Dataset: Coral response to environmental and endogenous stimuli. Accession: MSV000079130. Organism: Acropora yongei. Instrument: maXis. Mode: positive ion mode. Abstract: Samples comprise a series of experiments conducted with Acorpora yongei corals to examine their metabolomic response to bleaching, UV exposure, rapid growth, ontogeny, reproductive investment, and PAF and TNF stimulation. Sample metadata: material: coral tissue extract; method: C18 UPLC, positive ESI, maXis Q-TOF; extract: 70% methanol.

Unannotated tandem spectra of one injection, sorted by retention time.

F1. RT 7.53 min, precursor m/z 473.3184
mz:
95.086 105.070 109.100 129.070 132.103 139.074 176.113 195.138 235.053 285.236 292.914 333.124 341.176 347.189 417.307 451.294 471.274 471.316
I:
15 13 14 31 14 13 16 15 14 13 14 15 100 19 17 13 16 13

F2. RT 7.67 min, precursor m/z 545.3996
mz:
133.991 135.001 165.065 210.099 243.930 289.146 293.129 305.172 305.962 332.991 341.131 355.212 373.106 378.321 388.860 416.273 461.255 545.398
I:
9 9 9 10 8 10 9 8 10 8 8 8 8 8 10 12 8 100

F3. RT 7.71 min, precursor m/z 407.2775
mz:
119.081 136.923 179.140 190.153 206.907 217.124 224.911 274.900 281.173 291.231 295.157 296.218 297.157 299.326 304.249 319.135 322.868 407.278
I:
11 9 12 10 11 10 14 11 17 12 25 9 11 10 12 9 9 100

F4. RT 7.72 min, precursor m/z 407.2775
mz:
109.104 139.074 149.020 149.025 207.139 223.058 226.145 226.912 234.078 235.136 277.128 281.174 282.170 295.153 296.156 319.227 345.161 407.277
I:
4 3 3 3 4 3 4 4 3 5 3 9 3 26 8 4 3 100

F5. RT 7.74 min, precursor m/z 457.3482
mz:
90.977 145.102 158.985 169.077 184.904 211.067 211.093 213.090 224.923 285.879 313.207 327.184 343.135 353.036 383.292 384.427 415.145 457.347
I:
6 6 6 8 5 8 7 6 5 5 6 6 8 5 6 5 5 100

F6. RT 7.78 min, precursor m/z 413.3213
mz:
117.067 135.117 140.960 163.148 175.153 193.082 217.100 287.123 295.191 299.174 312.169 321.222 329.164 332.864 347.183 368.882 390.212 413.325
I:
12 10 13 9 11 9 11 12 12 9 10 11 9 9 9 9 9 100

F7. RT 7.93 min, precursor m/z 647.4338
mz:
172.116 251.166 309.856 312.144 327.202 343.194 344.248 349.215 361.204 362.223 381.246 407.276 423.237 426.260 429.298 553.347 569.336 591.331
I:
13 12 13 15 12 100 14 14 34 17 12 12 13 16 14 15 11 16

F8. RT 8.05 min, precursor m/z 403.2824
mz:
105.062 128.957 129.054 133.101 135.000 142.979 154.058 172.122 179.145 222.162 230.908 273.144 295.217 319.196 349.278 383.169 385.267 386.279
I:
14 15 14 18 15 14 20 16 15 15 16 19 20 17 16 14 100 22

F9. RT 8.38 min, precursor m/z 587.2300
mz:
107.968 158.957 173.081 226.965 279.189 336.935 380.954 401.859 421.229 483.215 484.225 499.279 511.221 527.209 528.213 543.236 544.235 587.231
I:
8 6 5 6 7 6 7 6 6 8 6 6 7 10 5 14 7 100

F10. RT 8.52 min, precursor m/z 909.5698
mz:
174.934 226.960 265.961 294.936 297.898 343.915 430.904 482.908 498.904 508.871 556.848 557.872 562.371 613.470 637.892 686.208 865.338 909.569
I:
19 18 14 16 15 15 14 15 37 14 17 14 15 15 14 14 16 100

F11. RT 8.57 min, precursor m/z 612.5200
mz:
135.001 143.104 177.163 195.175 196.179 200.954 216.927 221.112 222.143 226.954 275.156 276.260 283.263 297.208 336.931 403.288 457.220 612.519
I:
17 15 12 14 16 22 15 12 13 22 15 14 13 22 14 14 14 100

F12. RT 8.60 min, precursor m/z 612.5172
mz:
160.966 178.163 223.097 226.747 226.953 230.935 297.207 298.249 299.212 319.216 330.909 332.947 379.355 385.219 425.254 576.361 579.289 612.519
I:
16 20 16 14 15 17 49 18 12 16 13 13 18 14 17 16 13 100

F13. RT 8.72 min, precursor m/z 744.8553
mz:
157.083 226.950 249.069 284.911 336.920 337.926 338.936 362.927 377.249 385.233 386.240 399.198 407.327 498.852 539.811 576.896 668.865 724.424
I:
14 22 14 10 13 11 11 10 11 100 27 11 19 12 13 13 11 10

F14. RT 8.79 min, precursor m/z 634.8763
mz:
151.147 158.962 165.141 205.121 226.951 227.953 276.141 292.965 298.922 301.892 353.253 362.921 410.829 529.430 598.378 598.894 631.464 632.476
I:
15 13 10 9 100 12 10 13 10 10 12 10 9 12 15 10 9 11

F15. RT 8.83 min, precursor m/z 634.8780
mz:
123.046 158.963 163.003 164.079 207.142 226.954 226.984 227.953 278.900 279.202 294.934 310.908 354.159 363.926 384.380 401.174 499.355 600.888
I:
17 30 16 14 12 100 16 13 13 16 26 13 13 13 13 16 18 15

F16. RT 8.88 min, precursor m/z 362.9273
mz:
104.059 158.967 189.164 193.085 225.007 226.948 262.144 265.116 285.181 295.103 303.175 305.136 305.842 360.359 361.134 361.199 361.244 361.280
I:
31 100 35 28 23 29 29 25 34 34 42 25 27 29 38 40 62 34

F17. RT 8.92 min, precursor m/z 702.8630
mz:
135.004 150.131 158.964 226.952 243.951 265.968 270.103 311.308 343.270 347.297 362.925 363.924 367.322 382.315 430.911 456.280 461.366 469.330
I:
12 15 23 100 12 11 15 13 12 13 44 11 12 15 12 11 15 11

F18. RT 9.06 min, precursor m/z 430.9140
mz:
135.055 158.964 158.986 197.079 226.950 228.952 243.082 247.092 311.294 312.302 313.186 339.168 347.079 361.239 415.364
I:
26 100 5 19 15 19 22 19 23 14 17 14 11 22 17

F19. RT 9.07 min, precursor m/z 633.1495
mz:
88.014 109.107 158.962 226.953 227.956 239.071 294.947 303.912 306.942 318.939 362.932 362.977 364.921 417.293 466.824 522.239 576.414 633.155
I:
13 12 24 100 9 10 11 13 11 11 10 10 11 13 11 11 10 61

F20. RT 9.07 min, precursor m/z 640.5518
mz:
134.997 177.167 191.927 195.181 200.957 226.955 249.164 263.238 265.965 297.204 298.206 445.249 478.428 500.472 518.494 638.532 638.542 640.549
I:
14 12 12 11 12 13 15 12 11 45 15 14 12 12 16 19 20 100

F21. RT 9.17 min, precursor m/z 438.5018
mz:
123.044 179.187 215.806 242.282 258.325 260.897 270.309 277.141 283.114 295.184 308.334 357.139 379.321 434.236 438.501
I:
4 10 4 7 7 6 5 4 2 4 7 8 4 5 100

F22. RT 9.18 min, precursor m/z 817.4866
mz:
158.968 200.947 270.981 336.931 362.936 371.172 374.877 388.889 393.293 394.889 438.489 463.871 463.901 524.831 611.557 734.833 807.466 817.485
I:
24 14 14 11 11 13 11 16 10 13 12 14 12 12 11 13 14 100

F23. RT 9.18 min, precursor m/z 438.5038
mz:
107.964 200.959 214.256 232.074 242.289 270.321 281.085 301.185 301.212 322.214 335.232 336.224 371.160 373.161 378.229 402.842 405.171 438.503
I:
4 8 15 9 6 7 6 5 5 5 7 7 6 10 8 6 8 100

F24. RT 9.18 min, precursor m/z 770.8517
mz:
135.000 136.116 158.963 184.076 185.075 226.954 227.955 294.937 296.876 362.936 364.913 404.902 413.287 430.912 431.041 466.881 520.786 669.439
I:
16 13 20 100 18 60 14 52 12 54 18 16 15 44 16 17 15 12

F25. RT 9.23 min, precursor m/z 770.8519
mz:
158.964 184.074 185.073 186.075 200.956 214.953 226.952 294.937 310.841 362.926 399.213 413.270 430.911 498.908 500.848 544.859 767.592 768.554
I:
13 49 23 15 15 13 100 22 13 41 13 22 37 15 12 15 17 16

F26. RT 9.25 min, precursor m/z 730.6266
mz:
158.963 187.106 218.926 226.946 255.121 294.938 337.108 346.894 362.936 366.917 391.247 393.299 394.305 430.904 451.381 458.874 469.159 603.449
I:
10 6 7 10 7 7 6 6 6 7 6 100 36 6 7 7 7 7

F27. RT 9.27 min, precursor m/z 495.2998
mz:
158.965 178.111 191.096 203.910 221.075 224.983 226.954 230.933 279.114 289.912 294.877 319.804 321.158 357.148 401.239 426.800 493.260 495.302
I:
15 4 4 4 5 4 7 4 4 4 3 5 4 4 4 4 6 100

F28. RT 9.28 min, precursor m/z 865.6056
mz:
226.954 265.960 336.995 362.224 393.300 403.327 409.268 413.264 495.303 496.311 497.301 499.913 514.894 524.836 528.865 540.892 568.939 819.615
I:
52 15 19 18 40 16 15 14 100 17 23 15 14 17 16 17 15 14

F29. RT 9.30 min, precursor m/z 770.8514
mz:
123.075 151.125 158.964 184.074 185.081 186.075 200.956 226.952 227.957 294.937 296.999 333.944 362.927 399.200 416.290 430.915 498.908 676.745
I:
14 13 13 43 16 15 14 100 24 20 14 14 81 19 15 15 22 14

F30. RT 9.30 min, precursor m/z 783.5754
mz:
159.038 200.956 226.956 294.940 310.940 311.140 362.926 378.915 393.296 394.304 404.922 413.264 414.275 427.276 479.849 495.299 553.886 715.982
I:
14 13 22 11 11 11 14 18 100 34 28 51 11 14 12 11 12 13
